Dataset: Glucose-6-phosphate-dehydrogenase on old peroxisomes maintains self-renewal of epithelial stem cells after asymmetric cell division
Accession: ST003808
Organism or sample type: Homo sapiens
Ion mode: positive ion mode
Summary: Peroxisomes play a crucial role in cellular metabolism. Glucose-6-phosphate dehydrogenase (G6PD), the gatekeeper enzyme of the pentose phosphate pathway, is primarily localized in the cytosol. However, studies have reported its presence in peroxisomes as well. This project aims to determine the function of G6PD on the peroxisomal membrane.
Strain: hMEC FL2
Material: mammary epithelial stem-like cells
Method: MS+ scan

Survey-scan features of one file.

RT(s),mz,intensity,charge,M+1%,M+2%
22,450.400,1.3e3,-,-,-
39,437.200,3.6e4,-,-,-
41,432.200,1.8e5,1,30,-
41,608.400,4.8e4,-,-,-
85,457.200,1.2e4,-,-,-
94,572.400,5.8e3,-,-,-
102,433.200,1.7e3,-,-,-
116,520.400,2.7e3,-,-,-
116,406.100,1.9e3,-,-,-
153,600.400,3.1e3,-,-,-
171,529.400,5.5e5,-,-,-
177,530.400,1.7e5,-,-,-
179,973.700,4.5e3,-,-,-
181,509.400,8.5e3,-,-,-
181,532.400,5.0e3,-,-,-
224,529.400,4.7e4,-,-,-
230,528.400,2.8e3,-,-,-
240,531.200,2.6e3,-,-,-
260,403.200,1.6e3,-,-,-
295,752.700,1.9e4,-,-,-
295,751.700,4.8e3,-,-,-
295,403.200,4.4e3,-,-,-
303,554.200,4.7e3,-,-,-
303,424.200,3.9e3,-,-,-
321,408.200,8.9e3,-,-,-
323,445.400,1.2e4,-,-,-
338,413.200,1.4e3,-,-,-
384,628.200,7.9e3,-,-,-
386,476.400,2.8e3,-,-,-
391,414.200,8.3e3,-,-,-
423,403.100,1.4e3,-,-,-
456,698.700,4.3e3,-,-,-
468,548.400,5.4e3,-,-,-
498,403.200,1.5e3,-,-,-
529,548.400,3.0e3,-,-,-
539,777.400,5.5e3,-,-,-
547,484.400,3.4e3,-,-,-
563,675.400,1.9e4,-,-,-
570,482.400,5.2e3,-,-,-
773,681.400,7.7e4,-,-,-
895,680.400,9.6e3,-,-,-
917,816.700,1.3e4,-,-,-
958,815.700,9.5e3,-,-,-
978,813.700,1.8e4,-,-,-
991,647.400,6.1e4,-,-,-
991,648.400,4.7e4,-,-,-
1019,815.700,3.9e4,-,-,-
1062,813.700,5.0e3,-,-,-
1068,815.700,1.4e4,-,-,-
1088,906.200,4.7e3,-,-,-
1100,680.400,4.6e3,-,-,-
1109,722.400,2.2e3,-,-,-
1113,709.700,4.3e3,1,72,-
1145,681.400,2.0e3,-,-,-
1170,815.700,2.4e3,-,-,-
1186,681.400,3.6e3,-,-,-
1216,681.400,3.7e3,-,-,-
1231,881.700,4.4e4,-,-,-
1231,922.700,5.7e3,-,-,-
1231,926.700,3.5e3,-,-,-
1245,680.400,1.1e4,-,-,-
1253,780.700,5.0e3,-,-,-
1253,548.400,2.2e3,-,-,-
1263,795.700,1.6e4,-,-,-
1267,820.700,4.2e4,-,-,-
1267,846.700,2.6e4,-,-,-
1275,899.800,5.4e3,-,-,-
1283,872.800,9.0e4,-,-,-
1283,835.700,1.6e4,-,-,-
1286,829.800,1.7e6,1,66,-
1286,848.700,1.8e5,1,46,-
1286,796.700,1.8e4,-,-,-
1288,822.700,1.0e5,1,33,-
1290,874.800,9.1e4,-,-,-
1292,834.700,2.2e4,-,-,-
1302,824.700,8.1e4,-,-,-
1304,877.800,3.1e5,-,-,-
1304,902.800,2.3e5,-,-,-
1306,903.800,2.9e5,-,-,-
1308,850.800,2.4e5,-,-,-
1316,852.700,1.2e5,1,57,-
1318,904.800,5.2e5,1,32,-
1318,878.800,3.6e5,1,82,-
1330,906.800,1.2e5,-,-,-
1330,881.800,8.3e4,-,-,-
1330,880.800,7.9e4,-,-,-
1330,932.800,5.5e4,-,-,-
1340,960.800,4.7e4,-,-,-
1342,908.800,2.7e4,1,51,-
1349,962.800,3.6e4,-,-,-
1351,962.900,2.0e4,-,-,-
1353,989.900,3.2e4,-,-,-
1353,988.900,2.6e4,-,-,-
1377,681.400,4.7e3,-,-,-
1399,408.200,3.1e3,-,-,-
1420,681.400,2.8e3,-,-,-
1432,722.400,3.9e3,-,-,-
1434,647.400,1.8e3,-,-,-
1450,553.400,2.1e3,-,-,-
1452,647.400,2.2e3,-,-,-
1460,408.200,4.7e3,-,-,-
1487,427.200,1.8e3,-,-,-
1495,408.200,4.5e3,-,-,-
1511,680.400,7.2e3,-,-,-
1517,663.400,2.0e3,-,-,-
1519,681.400,4.7e3,-,-,-
1532,680.400,6.7e3,-,-,-
1536,722.400,3.4e3,-,-,-
1536,548.400,1.6e3,-,-,-
1540,430.200,2.0e3,-,-,-
1554,553.400,2.2e3,-,-,-
1558,681.400,2.9e3,-,-,-
1564,663.400,2.3e3,-,-,-
1578,680.400,4.0e3,1,67,-
1578,430.400,2.2e3,-,-,-
1578,427.200,1.7e3,-,-,-
1593,409.100,2.1e3,-,-,-
1597,430.900,2.3e3,-,-,-
1597,457.900,1.7e3,-,-,-
1607,583.900,9.9e2,-,-,-
1615,413.100,8.6e2,-,-,-
1644,413.200,9.3e2,-,-,-
1660,430.200,1.5e3,-,-,-
1790,403.200,8.5e2,-,-,-
1800,413.100,9.3e2,-,-,-
1827,404.200,1.4e3,-,-,-
1845,430.400,1.1e3,-,-,-
1875,450.400,9.5e2,-,-,-
1902,425.000,8.4e2,-,-,-
